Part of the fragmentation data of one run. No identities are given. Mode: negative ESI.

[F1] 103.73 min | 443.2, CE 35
strong (>30%): 407.5 399.3 387.4 424.5 425.5 353.4 406.9 389.3 243.3 385.2
medium (5-30%): 293.1 355.3 371.3 339.3

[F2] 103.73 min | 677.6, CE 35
strong (>30%): 659.7 633.7 615.7 616.9 641.5 632.7 421.5 631.2 557.5
medium (5-30%): 381.7 593.0 597.9 639.5 546.2

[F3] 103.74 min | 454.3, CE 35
strong (>30%): 408.4 407.4
medium (5-30%): 435.1 436.2
weak (<5%): 201.0 419.4 395.8

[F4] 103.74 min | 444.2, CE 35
strong (>30%): 426.4 425.4 407.4 398.1 408.4 389.6 388.6 336.2
medium (5-30%): 285.4 387.4 415.6 354.4 196.1 399.2

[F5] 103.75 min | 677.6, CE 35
strong (>30%): 661.7 619.8
medium (5-30%): 661.0 633.5 618.1 391.3 643.2 616.9 636.4 271.2 635.7 634.8 599.6 297.3

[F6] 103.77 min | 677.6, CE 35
strong (>30%): 659.7 633.2 641.6 615.8
medium (5-30%): 613.3 634.2 582.8 595.4 590.0 631.2 623.9 674.8 632.1 623.3

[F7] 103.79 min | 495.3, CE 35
strong (>30%): 477.5 476.6 433.5 479.3 478.5 431.0 451.5
medium (5-30%): 242.7 450.6 459.3 493.4 480.4 452.4 415.5

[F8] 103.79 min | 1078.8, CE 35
strong (>30%): 750.6 749.5
medium (5-30%): 748.5
weak (<5%): 880.7 1022.8 733.7 1062.9 806.0 1000.2 1021.3 1026.2 1036.3 694.9 636.2

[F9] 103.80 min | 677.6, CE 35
strong (>30%): 660.7 661.7 635.9 644.0 549.5 617.9
medium (5-30%): 411.6 451.2 327.0 633.5 611.3 351.5 605.8 603.8

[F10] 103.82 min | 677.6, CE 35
strong (>30%): 659.7
medium (5-30%): 631.6 615.7 633.7 632.8 660.6 623.6 589.5 617.8 613.1 313.6 487.6 325.4 639.3

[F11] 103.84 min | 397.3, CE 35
strong (>30%): 335.4 343.4 325.5 379.5 339.3 351.4
medium (5-30%): 353.4 337.2 378.9 297.5 352.4 308.0 327.4 361.0

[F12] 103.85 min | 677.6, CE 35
strong (>30%): 661.7 619.3 660.6 617.1 643.7 592.7 605.6 591.7
medium (5-30%): 634.7 633.8 583.6 637.4 621.9 271.4

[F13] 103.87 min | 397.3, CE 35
strong (>30%): 343.4 325.4 379.4 353.5 339.3
medium (5-30%): 335.5 351.6 334.8 312.3 329.4 381.7 309.1
weak (<5%): 253.5 317.3

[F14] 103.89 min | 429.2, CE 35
strong (>30%): 411.2 341.4 414.2
medium (5-30%): 339.2 385.2 371.2 323.6 387.3 175.9 366.5 325.3 393.3 401.0 372.1

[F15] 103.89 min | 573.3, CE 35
strong (>30%): 519.5 520.5 521.5
medium (5-30%): 531.1
weak (<5%): 556.6 539.2 537.5 503.5 507.7 548.2 528.2 557.6 513.8 286.1

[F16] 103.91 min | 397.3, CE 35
strong (>30%): 343.3 325.4 379.5 335.4 339.3
medium (5-30%): 351.3 353.4 265.4 329.3 377.9 317.4 370.6 337.5 312.4

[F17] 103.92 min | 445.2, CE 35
strong (>30%): 401.1 353.1 426.3 388.6
medium (5-30%): 407.4 427.3 373.2 387.8 384.4 381.1 409.3 398.4 361.2 339.4

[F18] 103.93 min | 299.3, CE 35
strong (>30%): 253.3
medium (5-30%): 281.3 255.2
weak (<5%): 263.2 254.3 237.2 284.1 283.1 185.1 280.2 235.1

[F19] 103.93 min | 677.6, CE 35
strong (>30%): 660.7 659.7 616.7 593.6 618.0 339.2 619.5
medium (5-30%): 615.8 633.4 597.3 632.3 642.2 407.3 662.7

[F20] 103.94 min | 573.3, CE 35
strong (>30%): 519.4 520.5
weak (<5%): 555.5 556.5 530.5 345.1 528.0 506.2

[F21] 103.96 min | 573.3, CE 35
strong (>30%): 519.5
weak (<5%): 555.5 537.1 529.4 353.3

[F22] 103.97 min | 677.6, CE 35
strong (>30%): 660.8 615.8 659.8
medium (5-30%): 597.4 543.4 631.9 616.5 589.7 614.7 633.7 612.2 367.5 407.3 642.2

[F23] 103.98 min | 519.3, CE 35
strong (>30%): 501.5 503.5 502.5 475.4
medium (5-30%): 265.1 504.5 465.5 463.5 476.5
weak (<5%): 445.3 266.1 473.2 483.1 371.5

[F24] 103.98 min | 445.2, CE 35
strong (>30%): 381.1 427.3 407.2 390.4 403.3 401.4 400.7 355.3 409.2 426.4 353.3 388.5
medium (5-30%): 255.1 317.1

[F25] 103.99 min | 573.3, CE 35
strong (>30%): 520.5 519.4 521.6
medium (5-30%): 556.8
weak (<5%): 531.4 539.4 555.8 507.7 557.5 410.7 529.4 461.4 373.4 538.5

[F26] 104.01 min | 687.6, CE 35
strong (>30%): 641.8
medium (5-30%): 669.6
weak (<5%): 651.3 340.9 494.1

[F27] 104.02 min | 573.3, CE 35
strong (>30%): 519.4
weak (<5%): 555.7 536.8 529.2

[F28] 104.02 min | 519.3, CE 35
strong (>30%): 501.4 503.4 502.5
medium (5-30%): 475.4 476.4 265.1 504.5 465.4 463.4
weak (<5%): 477.4 263.1 459.5 483.3 481.3

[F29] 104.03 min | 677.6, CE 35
strong (>30%): 659.7 660.5 633.7 661.4 634.7
medium (5-30%): 615.6 619.5 478.7 624.5 647.5 209.3 594.1 565.8 614.2

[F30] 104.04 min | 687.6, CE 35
strong (>30%): 642.8 642.0
medium (5-30%): 645.8
weak (<5%): 649.4 608.9 607.8 670.3 653.0 644.4 651.8 480.8 624.8 656.6 602.5

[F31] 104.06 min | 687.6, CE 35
strong (>30%): 641.7
weak (<5%): 607.1 619.7 343.3 669.5 633.5 651.6 643.6

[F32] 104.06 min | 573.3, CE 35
strong (>30%): 519.5
weak (<5%): 555.5 554.5 537.5 527.5

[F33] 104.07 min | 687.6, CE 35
strong (>30%): 642.8 641.9
weak (<5%): 644.2 671.8 652.6 572.7 377.2 625.5 630.4 619.9 654.5 628.0 656.0 639.8

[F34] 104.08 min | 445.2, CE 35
strong (>30%): 381.2 427.5 401.4 387.5 259.2 376.8 355.3
medium (5-30%): 390.7 389.5 382.3 426.4 277.0 409.2 303.2

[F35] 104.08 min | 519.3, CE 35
strong (>30%): 501.5 502.5 503.5 475.4
medium (5-30%): 265.1 465.4 463.5 504.5 476.4
weak (<5%): 477.5 483.5 266.1 473.3 249.0

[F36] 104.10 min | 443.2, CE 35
strong (>30%): 407.4 353.3 387.5 388.8 425.4 337.4 399.4
medium (5-30%): 285.2 375.1 424.5 383.2 255.4 380.6 427.6

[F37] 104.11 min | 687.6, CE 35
strong (>30%): 641.8
weak (<5%): 326.9

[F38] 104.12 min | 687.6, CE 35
strong (>30%): 642.7 641.7
weak (<5%): 672.1 628.8 605.1 431.7 607.8 669.7 670.7 657.3 537.2 414.6 335.4 630.0

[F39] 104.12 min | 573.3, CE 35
strong (>30%): 520.5 519.6 521.5
medium (5-30%): 539.3 531.5
weak (<5%): 556.8 530.3 515.2 461.6 538.5 515.8 503.5 289.4 373.5

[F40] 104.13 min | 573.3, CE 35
strong (>30%): 519.5 520.5
weak (<5%): 555.5 556.8 528.4

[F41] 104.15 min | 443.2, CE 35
strong (>30%): 425.5 387.4 399.3 353.4 277.3 407.5 424.4
medium (5-30%): 369.5 405.3 385.4 241.4 354.6 335.2 152.8

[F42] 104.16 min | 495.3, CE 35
strong (>30%): 477.5 431.1 476.4
medium (5-30%): 433.6 449.4 451.4 479.4 450.5 437.5 459.0 478.4 243.1 423.5 495.3

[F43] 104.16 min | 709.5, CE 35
strong (>30%): 387.5
medium (5-30%): 655.4 690.9 665.1 691.7 673.4 637.8 537.6 651.6 417.5
weak (<5%): 653.6 675.0 641.6 607.8

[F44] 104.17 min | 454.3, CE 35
strong (>30%): 408.4 407.3
medium (5-30%): 435.1 436.4
weak (<5%): 417.4 391.3 435.7 393.0 409.5 200.9 419.6

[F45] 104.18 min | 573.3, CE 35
strong (>30%): 519.4 520.5
weak (<5%): 556.5 555.5 387.3

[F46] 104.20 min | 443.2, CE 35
strong (>30%): 407.4 425.4 387.4 353.2 335.5 399.3
medium (5-30%): 424.5 339.2 183.2 388.4 397.3 415.7 273.3 389.5

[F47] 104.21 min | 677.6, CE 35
strong (>30%): 659.7
medium (5-30%): 660.7 632.5 615.8 563.6 633.6 616.5 501.5 573.8 367.5 642.5 613.0 641.5 295.2

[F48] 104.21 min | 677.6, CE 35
strong (>30%): 661.7 642.9 660.6 643.5 633.2
medium (5-30%): 571.7 523.8 593.0 525.8 649.9 619.8 271.2 601.9 481.6

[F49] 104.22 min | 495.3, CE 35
strong (>30%): 477.5 476.6 433.5 431.1 479.2
medium (5-30%): 449.3 495.3 467.9 459.3 450.9 480.3 478.4 435.6 451.6

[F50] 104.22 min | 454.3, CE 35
strong (>30%): 408.4 407.3
medium (5-30%): 435.2 436.1
weak (<5%): 409.5 201.0 391.6 417.5 418.4 392.6 411.7 439.3 381.5

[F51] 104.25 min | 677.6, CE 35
strong (>30%): 659.4
medium (5-30%): 613.0 632.9 629.7 251.4 660.7 633.8 641.5 631.6 617.6 335.3 429.6 671.5 305.2

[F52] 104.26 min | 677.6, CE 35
strong (>30%): 661.8 619.7 616.7 643.5 635.6
medium (5-30%): 549.5 661.0 563.6 621.4 663.4 634.3 598.5 343.5 581.5

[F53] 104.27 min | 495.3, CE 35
strong (>30%): 477.4 431.1
medium (5-30%): 478.4 450.6 476.4 451.6 449.5 437.6 433.1 433.8 479.3 457.3 459.0 480.3

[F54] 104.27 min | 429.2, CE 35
strong (>30%): 411.3 339.4 341.4
medium (5-30%): 357.2 143.6 384.8 393.4 383.5 378.2 410.2 323.2 175.9 387.4 385.5

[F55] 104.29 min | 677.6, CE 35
strong (>30%): 659.9 615.7 633.8 593.2 623.6 613.1 631.5
medium (5-30%): 605.0 616.7 535.4 549.4 642.6 659.2 601.9

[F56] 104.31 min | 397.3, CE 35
strong (>30%): 343.3 325.3 335.4 379.2 339.3
medium (5-30%): 351.5 365.2 329.4 353.4 337.4 336.6
weak (<5%): 327.3 281.3 311.5

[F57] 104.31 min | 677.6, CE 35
strong (>30%): 661.8 661.0 616.6 635.7 605.3
medium (5-30%): 617.7 643.3 633.4 434.6 620.0 271.4 507.6 657.0 555.4

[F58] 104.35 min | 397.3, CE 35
strong (>30%): 343.3 335.4 379.3 325.3 353.3 339.4
medium (5-30%): 351.5 361.3 293.3 312.3 329.3 336.5 337.5 327.3

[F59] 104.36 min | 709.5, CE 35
strong (>30%): 387.5
medium (5-30%): 655.4 691.0 691.7 653.5 651.8 648.9 649.9
weak (<5%): 665.8 663.7 557.5 455.3 637.3 343.4

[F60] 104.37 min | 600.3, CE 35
strong (>30%): 581.4 582.5
medium (5-30%): 585.5 564.7 345.2 535.6 565.5 453.5 557.4 543.5 558.1 556.7 554.4
weak (<5%): 340.4

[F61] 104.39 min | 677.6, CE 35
strong (>30%): 660.8 615.6 659.7 616.9 597.5 633.8
medium (5-30%): 632.4 624.7 604.6 614.1 642.6 424.8 329.2 619.8

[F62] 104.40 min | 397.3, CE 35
strong (>30%): 343.4 379.3 325.3 335.4 339.4
medium (5-30%): 361.2 351.4 353.2 329.5 323.2 312.4 397.3 362.3 368.5

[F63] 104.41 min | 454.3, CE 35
strong (>30%): 408.4 407.4
medium (5-30%): 436.2 435.2
weak (<5%): 391.4 201.1 409.3 411.4 418.1 395.4 419.4

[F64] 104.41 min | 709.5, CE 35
strong (>30%): 387.5
medium (5-30%): 690.7 691.5 655.4 673.2 647.8 665.1 649.6 692.7 662.9 646.8
weak (<5%): 653.4 502.7 637.8

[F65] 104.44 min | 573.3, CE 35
strong (>30%): 519.6
weak (<5%): 529.1 555.6 537.5 536.8 517.3

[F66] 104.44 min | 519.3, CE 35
strong (>30%): 501.4 502.5 475.4 503.5
medium (5-30%): 504.5 265.1 476.5 463.4 465.3
weak (<5%): 477.4 483.3 266.2 478.4 473.4

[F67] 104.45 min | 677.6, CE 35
strong (>30%): 659.7 660.9 615.8 617.7
medium (5-30%): 632.5 597.3 634.7 616.8 462.5 610.1 642.5 573.0 593.3 663.6

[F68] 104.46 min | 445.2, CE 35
strong (>30%): 389.5 381.1 427.3 388.7 401.5 353.4 387.4 409.5 339.2
medium (5-30%): 382.5 345.5 235.2 417.5 399.4

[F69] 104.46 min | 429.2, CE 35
strong (>30%): 411.3 339.3 341.2 393.3
medium (5-30%): 357.5 391.2 331.1 325.3 384.5 414.4 369.4 371.4 385.4 387.4

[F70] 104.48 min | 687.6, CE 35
strong (>30%): 641.8
weak (<5%): 651.5 669.1 619.0 627.8 500.6 433.6 347.2 341.2

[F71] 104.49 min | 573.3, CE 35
strong (>30%): 519.5
weak (<5%): 554.8 555.6 527.3 537.3 529.5

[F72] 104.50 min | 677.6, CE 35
strong (>30%): 615.8 659.9 660.7 616.8 641.5 633.9
medium (5-30%): 617.8 597.7 645.9 631.6 642.2 619.6 634.9 661.8

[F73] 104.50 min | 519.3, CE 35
strong (>30%): 501.4 503.5 475.4 502.4
medium (5-30%): 504.5 465.3 476.3 265.1 463.5
weak (<5%): 477.4 473.4 483.2 266.0 264.5

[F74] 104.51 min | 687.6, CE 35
strong (>30%): 642.9 641.7
weak (<5%): 644.7 672.0 628.0 588.4 605.0 391.9 459.5 405.5 620.9 530.1 619.9 612.1

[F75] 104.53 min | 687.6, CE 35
strong (>30%): 641.7
weak (<5%): 669.3 642.4 670.2 437.6 449.1 663.6 623.5 582.6 659.6

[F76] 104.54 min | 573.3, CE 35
strong (>30%): 519.4
weak (<5%): 555.4 527.3 517.6 529.5 387.4 536.3

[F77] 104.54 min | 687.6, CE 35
strong (>30%): 642.8 641.7
weak (<5%): 609.3 434.4 669.9 672.5 442.9 626.6 645.3 433.7 670.7 624.6 399.4 671.6

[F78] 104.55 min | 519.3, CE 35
strong (>30%): 501.4 503.4 502.5 475.4
medium (5-30%): 504.5 476.5 465.5 265.1 463.4
weak (<5%): 266.2 477.5 500.4 264.4 439.6

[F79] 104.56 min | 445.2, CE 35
strong (>30%): 427.4 401.4 381.2 388.8 400.3 407.4 364.5
medium (5-30%): 389.6 345.5 387.4 403.0 409.4 377.4 370.4

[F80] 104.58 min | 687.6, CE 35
strong (>30%): 641.8
weak (<5%): 651.6 669.2 670.4 514.4 602.8

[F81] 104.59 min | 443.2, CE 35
strong (>30%): 407.4 387.4 353.4 399.3 425.4 398.6 415.4 337.3
medium (5-30%): 424.4 389.3 355.4 358.2 381.4 405.4

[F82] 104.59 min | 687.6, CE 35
strong (>30%): 642.7 641.6
weak (<5%): 652.2 625.2 607.9 670.7 609.7 451.2 534.2 494.5 545.2 644.9 379.2 436.1

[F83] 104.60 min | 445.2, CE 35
strong (>30%): 401.2 381.1 427.2 389.4 355.4 409.2 429.2 390.3 387.2 353.4 388.4 271.1 371.1 407.6

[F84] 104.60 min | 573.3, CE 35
strong (>30%): 519.5 520.6 521.5
medium (5-30%): 557.6 556.6
weak (<5%): 529.3 539.1 531.6 517.6 461.2 560.5 489.4 500.8 523.2

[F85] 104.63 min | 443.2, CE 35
strong (>30%): 387.4 425.4 389.4 353.1 424.8
medium (5-30%): 277.3 407.4 399.2 384.2 415.4 313.3 388.5 381.4 259.5

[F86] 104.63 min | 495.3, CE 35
strong (>30%): 477.5 431.2 437.5 479.3
medium (5-30%): 476.8 478.5 451.5 457.4 433.5 243.1 459.3 449.3 435.6 434.7

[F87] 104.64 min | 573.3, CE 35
strong (>30%): 519.5 520.4 521.5
medium (5-30%): 557.5 539.1
weak (<5%): 528.1 253.1 529.3 461.4 556.5 503.5 531.7 540.7 513.5

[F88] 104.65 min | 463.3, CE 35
strong (>30%): 447.3 445.4 448.4
medium (5-30%): 446.5 209.0
weak (<5%): 419.1 313.2 427.3 371.1 417.5 210.1 383.4 420.1 322.3

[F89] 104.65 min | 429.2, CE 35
strong (>30%): 411.2 341.3 339.4 357.2 393.4 369.2 343.4 387.5
medium (5-30%): 337.5 143.4 177.0 410.6 355.4 361.6

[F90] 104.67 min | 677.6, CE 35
strong (>30%): 659.8 615.8 641.5 633.7 659.1
medium (5-30%): 623.1 551.7 517.6 445.3 629.7 614.4 661.6 623.7 632.8

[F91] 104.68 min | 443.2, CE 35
strong (>30%): 387.4 353.4 407.4
medium (5-30%): 425.6 415.3 339.1 352.8 399.4 269.2 389.5 397.3 277.4 329.5 371.1

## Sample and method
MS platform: LTQ-FT (Thermo Fisher Scientific)
This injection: a blank or control run
Study: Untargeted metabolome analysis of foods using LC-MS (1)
